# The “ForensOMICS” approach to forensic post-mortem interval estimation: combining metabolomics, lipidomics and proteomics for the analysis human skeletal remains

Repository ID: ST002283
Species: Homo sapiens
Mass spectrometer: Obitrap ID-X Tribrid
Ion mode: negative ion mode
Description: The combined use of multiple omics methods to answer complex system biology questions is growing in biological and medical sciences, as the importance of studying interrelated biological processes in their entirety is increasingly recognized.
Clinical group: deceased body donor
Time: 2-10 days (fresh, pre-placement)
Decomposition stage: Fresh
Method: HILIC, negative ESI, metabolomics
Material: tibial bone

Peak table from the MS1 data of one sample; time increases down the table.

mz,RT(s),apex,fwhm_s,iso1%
832.659,512,9.8e4,6,71
718.853,512,6.7e4,31,-
584.516,512,6.2e4,5,52
656.883,512,5.5e4,32,-
874.610,512,5.1e4,10,-
760.574,512,5.1e4,16,43
463.326,512,4.4e4,44,-
494.150,512,3.7e4,13,-
463.894,512,3.4e4,9,-
683.509,512,2.7e4,9,-
839.622,513,1.1e5,12,71
445.258,513,1.1e5,34,33
617.353,513,1.1e5,84,-
939.706,513,9.1e4,19,-
689.392,513,6.9e4,30,-
733.438,513,6.6e4,64,-
712.836,513,5.2e4,35,-
741.565,513,4.9e4,9,70
829.594,513,4.4e4,5,81
637.502,513,3.6e4,11,-
1008.718,513,3.6e4,4,81
879.554,513,2.9e4,5,-
447.907,513,2.8e4,33,-
489.285,513,2.8e4,33,-
680.509,513,1.3e5,5,-
674.462,514,1.4e5,5,44
564.533,514,1.1e5,4,30
776.606,514,4.8e4,6,-
1166.051,514,3.9e4,4,107
663.518,515,7.6e4,6,43
704.545,515,6.7e4,12,54
644.460,515,6.2e4,5,42
676.517,515,5.1e4,5,-
623.516,515,4.9e4,5,-
706.529,515,4.5e4,5,-
1176.080,515,4.4e4,3,-
654.565,515,4.3e4,5,-
833.451,515,3.6e4,19,-
532.864,515,2.9e4,15,-
718.565,515,2.8e4,5,-
852.654,516,1.0e5,7,57
874.625,516,3.6e4,4,-
740.497,516,3.4e4,5,-
668.498,516,3.1e4,4,-
746.514,516,2.9e4,4,-
976.690,516,2.9e4,6,69
959.753,516,2.7e4,20,-
1003.705,516,2.7e4,14,-
1033.709,517,3.2e4,10,-
925.658,518,7.3e4,10,64
940.710,518,5.6e4,14,59
396.889,518,4.5e4,23,-
826.639,518,9.7e4,5,56
943.672,518,6.0e4,7,70
973.612,518,4.4e4,5,58
786.840,518,3.5e4,20,-
993.644,518,3.3e4,10,77
1115.605,518,3.3e4,2,-
901.615,518,3.2e4,11,-
979.629,519,1.1e5,5,62
790.403,519,3.9e4,12,-
969.602,519,3.3e4,4,-
621.487,519,3.1e4,8,-
966.727,520,1.3e5,22,51
750.532,520,7.3e4,6,50
849.666,520,6.9e4,4,42
811.568,520,6.6e4,12,53
855.609,520,6.5e4,5,66
1047.618,520,5.5e4,5,-
833.627,520,4.0e4,2,-
1168.745,520,3.9e4,4,101
776.548,520,3.0e4,8,-
675.565,520,2.9e4,6,-
882.627,520,3.5e4,4,-
816.609,520,3.2e4,7,-
730.558,520,3.1e4,7,-
953.614,522,7.6e4,5,-
668.464,522,3.4e4,4,-
695.482,522,3.3e4,3,-
679.561,522,1.4e5,11,63
963.707,522,5.3e4,20,-
947.598,522,3.3e4,6,-
844.413,522,2.9e4,17,-
757.616,522,2.8e4,4,-
777.622,522,2.8e4,9,-
798.424,523,5.4e4,15,-
891.653,523,5.0e4,11,64
721.410,523,5.0e4,58,-
1017.718,523,4.4e4,11,-
875.607,523,4.1e4,9,44
1021.602,523,4.1e4,6,-
710.363,523,3.3e4,38,-
728.602,523,2.9e4,4,-
489.342,523,2.8e4,8,-
992.744,524,1.1e5,20,72
869.672,524,8.9e4,7,44
560.347,524,8.5e4,21,-
755.544,524,7.3e4,22,-
412.121,524,5.7e4,24,-
781.567,524,4.7e4,21,-
995.714,524,4.3e4,6,-
752.409,524,3.9e4,21,-
411.268,524,3.1e4,22,-
758.614,524,3.0e4,6,-
705.576,524,1.0e5,8,47
673.392,524,6.3e4,22,57
832.563,524,6.1e4,25,43
763.457,524,4.8e4,18,-
981.717,524,3.8e4,28,-
873.666,524,3.4e4,5,-
400.907,524,3.3e4,16,-
430.926,524,3.1e4,30,-
822.611,525,7.0e4,21,-
987.706,525,6.3e4,22,-
631.345,525,4.1e4,22,61
727.387,525,3.9e4,54,-
780.823,525,3.7e4,29,-
605.334,525,3.0e4,31,-
825.584,525,2.7e4,17,-
792.609,525,8.8e4,7,56
566.833,525,2.8e4,34,-
796.594,526,8.6e4,23,-
1039.738,526,3.3e4,17,-
491.315,526,2.9e4,5,-
759.613,526,2.9e4,27,-
377.248,526,2.7e4,13,-
1016.743,527,3.2e4,5,-
498.846,527,3.0e4,30,-
574.847,527,2.8e4,32,-
1006.715,527,2.8e4,6,-
780.564,528,6.8e4,35,-
767.579,528,4.7e4,23,52
700.411,528,3.3e4,34,68
512.877,528,2.9e4,13,-
510.879,528,8.2e4,32,-
874.610,528,7.3e4,19,-
1043.734,528,6.3e4,9,65
751.408,528,5.7e4,33,-
840.470,528,5.4e4,20,-
909.679,528,3.0e4,15,-
650.866,529,1.1e5,32,-
614.526,529,9.6e4,5,54
725.603,529,9.1e4,5,45
439.282,529,8.6e4,23,-
374.905,529,8.4e4,35,-
368.888,529,8.2e4,35,-
641.545,529,5.0e4,5,-
646.853,529,4.8e4,31,-
988.709,529,4.1e4,15,-
961.691,529,3.7e4,28,-
878.553,529,3.5e4,18,-
364.876,529,2.8e4,32,-
432.863,529,2.7e4,16,-
989.723,529,7.8e4,22,-
572.850,529,6.9e4,33,-
700.585,529,6.2e4,8,49
684.337,529,5.0e4,36,-
764.453,529,4.9e4,18,-
708.824,529,4.8e4,15,-
864.648,529,4.2e4,6,-
919.597,529,4.2e4,16,-
469.911,529,3.6e4,6,-
634.820,529,3.6e4,25,-
588.895,530,9.8e4,30,-
644.849,530,7.9e4,31,-
506.860,530,3.7e4,31,-
776.811,530,3.1e4,30,-
464.877,530,2.9e4,34,-
504.863,530,8.9e4,33,-
680.544,530,5.8e4,4,48
444.889,530,3.8e4,21,-
568.836,530,3.1e4,17,-
570.842,530,3.0e4,19,-
699.587,531,1.1e5,8,-
971.714,531,8.7e4,18,60
726.532,531,5.9e4,6,67
990.727,531,5.2e4,9,-
877.551,531,4.3e4,12,-
841.472,531,4.0e4,18,-
441.279,531,3.5e4,30,-
721.598,531,3.2e4,6,-
862.652,531,2.9e4,9,-
1005.716,531,2.9e4,32,-
642.548,531,2.7e4,4,-
872.680,532,1.2e5,6,55
672.568,532,1.0e5,5,57
436.875,532,8.7e4,33,-
1152.696,532,6.0e4,5,68
728.557,532,4.3e4,5,55
733.550,532,4.0e4,5,54
818.655,532,3.5e4,5,-
1006.693,532,1.2e5,5,48
970.708,532,4.4e4,9,-
1014.727,532,4.3e4,39,-
1031.734,532,3.0e4,30,-
724.870,532,2.8e4,32,-
626.545,533,1.4e5,5,42
578.866,533,6.2e4,33,-
723.532,533,5.8e4,5,51
840.653,533,3.8e4,3,-
846.667,533,9.1e4,5,64
1074.680,533,3.6e4,5,75
962.694,533,3.1e4,17,-
656.581,533,2.8e4,7,-
440.887,534,1.0e5,35,-
368.245,534,9.8e4,59,-
576.861,534,8.9e4,33,-
640.837,534,5.3e4,32,-
869.630,534,3.9e4,10,67
714.841,534,3.1e4,29,-
491.316,534,2.9e4,3,-
753.545,534,1.3e5,35,72
980.677,534,9.1e4,5,49
797.591,534,8.1e4,26,49
762.454,534,7.7e4,20,-
814.638,534,7.0e4,5,60
868.635,534,4.4e4,16,-
370.242,534,4.1e4,30,-
484.328,534,4.1e4,35,-
830.535,534,3.5e4,19,-
920.596,534,3.5e4,31,-
887.461,534,3.3e4,12,-
438.872,534,3.1e4,34,-
683.505,534,3.1e4,18,-
1048.664,534,2.8e4,4,-
508.874,535,1.1e5,32,-
944.695,535,4.6e4,5,-
789.474,535,4.2e4,18,-
756.544,535,4.0e4,23,-
748.429,535,3.0e4,37,-
894.651,535,3.0e4,15,67
640.542,535,2.8e4,3,-
424.909,535,2.8e4,11,-
1126.680,536,4.8e4,5,74
969.698,536,3.6e4,29,-
370.885,536,3.4e4,31,-
945.699,536,7.0e4,8,52
638.570,536,4.4e4,7,43
641.545,537,9.6e4,4,36
819.657,537,4.1e4,5,53
664.585,537,3.4e4,7,-
1197.608,538,5.9e4,4,-
1013.725,538,5.6e4,42,-
694.596,538,3.7e4,5,49
963.751,538,3.5e4,10,-
1120.593,538,3.4e4,6,79
1113.573,538,3.3e4,11,-
1033.751,538,3.1e4,13,-
1045.588,538,5.5e4,5,45
1181.562,538,3.7e4,3,51
601.376,538,2.9e4,44,-
999.600,538,2.7e4,5,95
1129.620,539,1.4e5,6,74
1051.603,539,9.0e4,6,72
972.656,539,8.7e4,6,60
1009.616,539,3.2e4,6,-
896.684,539,2.9e4,3,-
829.631,539,2.7e4,3,-
909.637,539,1.3e5,5,58
1191.589,539,9.6e4,5,57
942.646,539,9.2e4,5,67
941.632,539,6.6e4,5,-
971.650,539,6.3e4,6,-
1010.633,539,5.1e4,6,60
1119.590,539,5.0e4,5,-
1005.602,539,5.0e4,5,53
865.828,539,4.6e4,3,-
851.609,539,4.2e4,6,-
977.597,539,4.0e4,4,47
858.595,539,3.9e4,4,-
840.654,539,3.7e4,5,-
1078.619,539,3.5e4,4,-
1198.611,539,3.2e4,6,-
1189.946,540,3.8e4,2,66
666.557,540,3.7e4,7,67
931.615,540,5.1e4,13,61
677.589,541,1.1e5,6,24
761.570,541,9.2e4,3,51
859.580,541,3.4e4,28,-
1039.640,541,3.3e4,7,-
870.664,542,7.1e4,5,61
618.351,542,4.4e4,70,-
469.127,542,3.6e4,11,-
713.472,542,2.8e4,10,-
765.622,542,7.3e4,5,57
439.352,542,5.4e4,23,-
959.601,542,4.2e4,5,-
1026.592,542,3.4e4,5,-
1019.571,542,3.1e4,5,-
951.677,542,2.9e4,7,-
680.580,542,2.7e4,4,-
1097.588,543,1.0e5,5,51
891.614,543,8.9e4,5,40
883.620,543,7.2e4,5,61
945.637,543,5.6e4,5,71
1166.773,543,5.1e4,4,86
979.593,543,3.5e4,7,-
973.588,543,2.8e4,8,-
839.493,543,2.8e4,4,-
640.543,543,2.7e4,3,-
1103.605,543,1.1e5,5,50
824.918,543,5.9e4,5,-
838.478,543,5.6e4,5,-
733.550,543,3.7e4,6,-
726.476,543,3.0e4,33,-
626.571,543,2.9e4,3,-
1013.623,543,2.7e4,4,-
905.601,544,3.3e4,11,-
1161.561,544,2.9e4,4,-
791.638,544,1.2e5,5,59
890.618,544,1.1e5,5,-
957.602,544,1.0e5,5,61
726.623,544,1.0e5,5,47
600.373,544,7.2e4,27,-
1165.575,544,6.0e4,7,67
1171.592,544,5.6e4,4,53
1025.589,544,5.5e4,5,-
817.652,544,3.1e4,5,-
1093.576,544,2.9e4,5,-
746.520,545,7.4e4,4,39
775.485,545,7.3e4,29,-
773.637,545,6.2e4,5,-
735.545,545,3.2e4,25,-
648.591,545,3.0e4,3,-
925.728,546,5.6e4,6,-
1018.741,546,3.0e4,6,-
629.489,546,7.1e4,6,45
700.607,546,5.7e4,5,39
1019.735,547,8.1e4,7,64
943.720,548,3.6e4,9,-
941.719,548,1.1e5,6,-
639.518,548,1.1e5,5,32
529.460,548,7.2e4,5,30
692.617,548,4.4e4,6,-
981.731,548,3.7e4,9,-
377.243,548,3.5e4,83,-
720.568,548,3.5e4,24,-
491.315,548,3.5e4,5,-
625.260,548,3.1e4,15,-
1059.825,548,3.1e4,23,-
489.342,548,3.1e4,15,-
625.448,548,2.9e4,11,-
446.261,548,2.9e4,13,-
661.399,548,2.8e4,22,-
808.623,549,1.0e5,19,29
832.450,549,4.4e4,16,72
983.731,549,3.9e4,14,-
842.564,549,2.8e4,53,-
682.524,549,1.3e5,5,-
976.749,549,9.1e4,29,-
995.762,549,7.4e4,15,-
711.547,549,3.2e4,5,-
858.629,550,8.9e4,3,55
831.611,550,5.0e4,5,63
1061.744,550,4.9e4,12,55
379.920,550,3.9e4,35,-
706.818,550,3.3e4,3,-
884.644,550,3.0e4,5,-
375.256,550,2.9e4,10,-
532.864,550,2.9e4,18,-
791.638,551,1.1e5,5,58
857.627,551,8.1e4,5,-
939.676,551,6.3e4,5,55
626.571,551,4.2e4,6,-
1035.726,551,3.9e4,12,-
990.645,552,5.5e4,6,77
716.594,552,4.3e4,6,-
984.734,552,3.9e4,9,-
1058.634,552,3.9e4,5,-
758.465,552,3.7e4,14,-
637.322,552,2.8e4,13,-
708.544,552,5.4e4,5,-
760.614,552,3.1e4,8,-
370.159,552,3.0e4,29,-
885.647,552,3.0e4,4,-
979.673,552,2.8e4,16,-
696.612,553,1.1e5,5,40
838.614,553,4.9e4,21,-
596.560,553,4.6e4,4,-
963.706,553,4.4e4,13,76
739.535,553,3.3e4,28,-
759.613,553,3.1e4,16,-
777.589,553,3.1e4,12,-
833.564,553,3.1e4,16,-
1077.835,553,2.9e4,5,-
1036.745,553,8.9e4,5,54
648.368,553,7.0e4,34,-
920.596,553,3.6e4,10,54
676.392,553,3.1e4,33,-
1031.735,553,2.8e4,14,-
996.766,553,2.7e4,12,-
995.660,554,7.8e4,5,81
686.583,554,3.7e4,4,-
633.341,554,3.1e4,30,-
850.658,554,3.0e4,4,-
917.649,554,2.9e4,4,74
1017.753,554,7.4e4,25,-
799.663,554,3.1e4,4,-
851.656,554,2.9e4,4,-
1072.709,554,2.7e4,4,-
